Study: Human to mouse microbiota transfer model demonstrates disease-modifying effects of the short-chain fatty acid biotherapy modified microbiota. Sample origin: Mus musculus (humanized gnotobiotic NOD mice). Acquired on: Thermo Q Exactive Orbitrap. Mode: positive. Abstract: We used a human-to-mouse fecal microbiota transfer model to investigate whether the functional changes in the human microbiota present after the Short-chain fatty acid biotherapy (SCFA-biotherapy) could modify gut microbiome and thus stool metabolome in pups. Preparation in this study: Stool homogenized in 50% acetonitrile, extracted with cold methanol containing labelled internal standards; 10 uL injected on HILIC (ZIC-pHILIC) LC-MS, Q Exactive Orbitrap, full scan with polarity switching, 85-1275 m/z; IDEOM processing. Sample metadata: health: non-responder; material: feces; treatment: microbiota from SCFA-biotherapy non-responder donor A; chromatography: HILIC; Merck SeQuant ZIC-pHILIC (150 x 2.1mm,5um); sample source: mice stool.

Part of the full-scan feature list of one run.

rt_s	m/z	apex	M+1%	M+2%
458	454.295	1.1e7	26	-
458	380.134	1.1e7	12	-
458	236.092	1.0e7	-	-
458	294.098	7.1e6	-	-
458	340.138	6.6e6	-	-
458	354.154	5.8e6	-	-
458	310.128	5.5e6	-	-
458	323.160	5.4e6	-	-
458	306.134	5.4e6	-	-
459	160.097	3.4e8	7	1
459	417.203	3.4e7	28	5
459	303.134	3.3e7	22	-
459	344.280	3.2e7	20	-
459	142.087	3.0e7	7	-
459	123.056	2.4e7	-	-
459	382.150	2.2e7	17	-
459	324.144	1.3e7	-	-
459	312.144	1.3e7	-	-
459	260.128	1.2e7	-	-
459	326.159	1.1e7	-	-
459	297.181	1.0e7	-	-
459	281.150	9.8e6	-	-
459	541.267	6.4e6	38	-
459	352.139	6.3e6	-	-
459	206.118	6.1e6	-	-
460	226.108	8.7e6	-	-
460	306.149	8.5e6	-	-
460	468.308	7.9e6	33	-
460	283.166	6.9e6	-	-
460	252.124	6.5e6	-	-
461	203.140	1.6e7	8	-
461	349.152	1.5e7	16	-
461	309.087	1.1e7	-	-
462	273.098	4.7e7	12	3
462	334.165	8.8e6	-	-
462	225.124	7.1e6	-	-
462	248.092	6.4e6	-	-
462	258.134	6.1e6	-	-
462	367.150	5.4e6	-	-
462	211.134	6.5e6	-	-
462	253.180	6.1e6	-	-
463	212.104	1.7e7	11	-
463	218.093	7.5e6	18	-
463	269.066	5.5e6	-	-
464	254.103	1.9e7	15	-
465	222.088	2.1e7	11	-
465	200.092	9.2e6	8	-
465	506.279	7.6e6	28	-
466	116.071	3.4e7	6	-
466	180.066	2.4e7	12	-
467	229.155	6.5e6	-	-
469	244.118	1.1e7	10	-
470	258.109	2.5e7	11	-
471	224.103	1.8e7	9	-
471	206.093	7.1e6	-	-
473	151.062	7.0e6	-	-
473	170.093	7.0e6	-	-
474	240.124	1.7e7	-	-
474	294.133	7.4e6	-	-
474	213.087	5.9e6	-	-
475	450.161	7.6e7	22	5
476	455.117	1.7e7	22	-
476	253.119	1.5e7	-	-
476	351.168	5.4e6	30	-
477	124.040	1.5e7	-	-
478	241.071	2.3e7	12	-
478	293.064	7.7e6	-	-
478	236.103	5.7e6	-	-
481	230.103	8.4e7	11	-
481	325.139	8.7e6	20	-
481	224.059	5.9e6	-	-
483	206.082	9.4e6	16	-
483	288.144	9.1e6	-	-
484	192.066	2.3e8	11	1
484	146.060	8.2e7	10	-
484	243.134	2.9e7	12	3
484	174.055	2.0e7	14	-
484	214.048	1.8e7	12	-
485	190.108	1.3e7	12	-
485	189.124	7.4e6	-	-
487	170.082	1.8e7	-	-
487	213.124	1.1e7	13	-
487	239.139	5.6e6	23	-
488	186.124	6.2e7	9	-
489	219.134	7.1e6	-	-
489	150.092	6.1e6	-	-
490	615.404	1.6e7	38	12
490	228.123	6.1e6	-	-
491	227.103	3.2e7	-	-
491	250.108	2.3e7	15	-
491	248.092	1.4e7	15	-
491	313.140	6.9e6	-	-
491	228.098	5.4e6	-	-
491	186.077	1.9e7	9	-
491	204.087	1.3e7	9	-
491	226.071	5.6e6	-	-
494	256.130	7.6e6	-	-
495	224.092	6.4e6	-	-
496	178.090	3.0e7	7	-
496	113.071	8.3e6	-	-
496	176.092	8.3e6	-	-
499	252.110	1.3e7	-	-
501	158.082	2.3e7	8	-
501	218.103	1.0e7	9	-
501	128.082	8.2e6	-	-
502	219.087	1.4e7	-	-
506	283.142	6.6e6	-	-
507	215.103	1.2e7	-	-
510	336.156	9.8e6	-	-
510	252.087	8.2e6	-	-
510	292.118	6.0e6	-	-
511	270.097	3.8e7	13	-
512	234.099	3.3e7	9	-
513	192.088	1.1e7	-	-
513	243.087	6.6e6	-	-
514	238.072	1.6e7	14	-
514	256.082	6.2e6	-	-
515	375.192	9.7e6	28	-
515	251.103	6.7e6	-	-
517	116.071	5.9e7	6	-
518	248.113	2.4e7	-	-
518	319.129	1.7e7	-	-
518	194.082	9.8e6	-	-
519	230.103	7.2e7	11	-
519	190.050	1.4e7	11	-
519	264.134	7.1e6	14	-
520	204.124	7.5e6	-	-
521	294.155	1.2e7	-	-
521	220.118	6.8e6	-	-
522	98.060	8.8e6	-	-
522	158.093	8.4e6	-	-
522	144.066	5.7e6	-	-
523	256.118	1.1e7	-	-
523	242.114	9.0e6	12	-
524	160.134	8.7e6	11	-
524	268.104	6.5e6	-	-
525	229.119	2.6e7	12	-
526	238.108	8.9e6	12	-
528	172.097	1.9e7	-	-
528	202.108	5.5e6	-	-
529	280.129	6.8e6	13	-
529	360.165	6.7e6	-	-
530	126.055	7.7e6	-	-
531	222.116	3.9e7	10	5
531	236.092	8.7e6	13	-
532	272.113	2.5e7	-	-
533	285.157	8.6e6	12	-
535	167.046	1.6e7	-	-
536	257.113	1.9e7	9	-
537	197.104	1.7e7	8	-
537	306.144	6.7e6	19	-
537	224.129	6.5e6	-	-
537	227.140	6.3e6	-	-
538	393.187	5.7e6	-	-
540	130.159	6.3e6	-	-
540	208.097	5.8e6	-	-
541	269.113	2.6e7	13	-
542	230.150	7.3e6	-	-
544	269.125	6.9e6	-	-
544	384.177	6.8e6	-	-
546	231.134	7.5e6	-	-
547	226.129	5.7e6	-	-
548	264.098	5.3e7	14	-
548	297.145	1.4e7	-	-
548	246.088	1.2e7	15	-
549	258.145	1.6e7	13	-
550	236.078	7.7e6	-	-
550	180.102	2.6e8	11	1
550	296.113	6.5e6	-	-
551	274.129	5.5e6	-	-
552	326.123	8.6e6	19	-
553	231.085	1.6e7	-	-
553	171.077	1.0e7	9	18
554	373.234	6.2e6	26	-
556	197.093	5.9e6	15	-
557	238.119	2.4e7	12	-
559	136.062	9.8e6	-	-
560	214.108	1.5e7	-	-
560	137.046	3.5e7	6	-
560	268.118	1.8e7	-	-
560	242.103	1.6e7	-	-
560	271.129	1.5e7	-	-
560	154.087	5.8e6	-	-
561	208.064	5.8e6	-	-
562	156.066	7.3e6	-	-
562	291.108	6.3e6	-	-
564	240.098	1.3e7	-	-
564	176.092	7.6e6	-	-
565	295.128	5.9e6	-	-
566	273.145	2.5e7	15	-
567	146.082	1.8e7	8	-
567	182.082	1.6e7	14	-
567	342.155	1.4e7	-	-
568	324.144	5.7e6	-	-
569	325.151	6.8e6	-	-
570	216.135	8.6e6	11	-
570	450.161	7.7e6	-	-
570	215.103	1.5e7	9	-
571	258.109	2.4e7	13	-
571	146.118	2.1e7	9	-
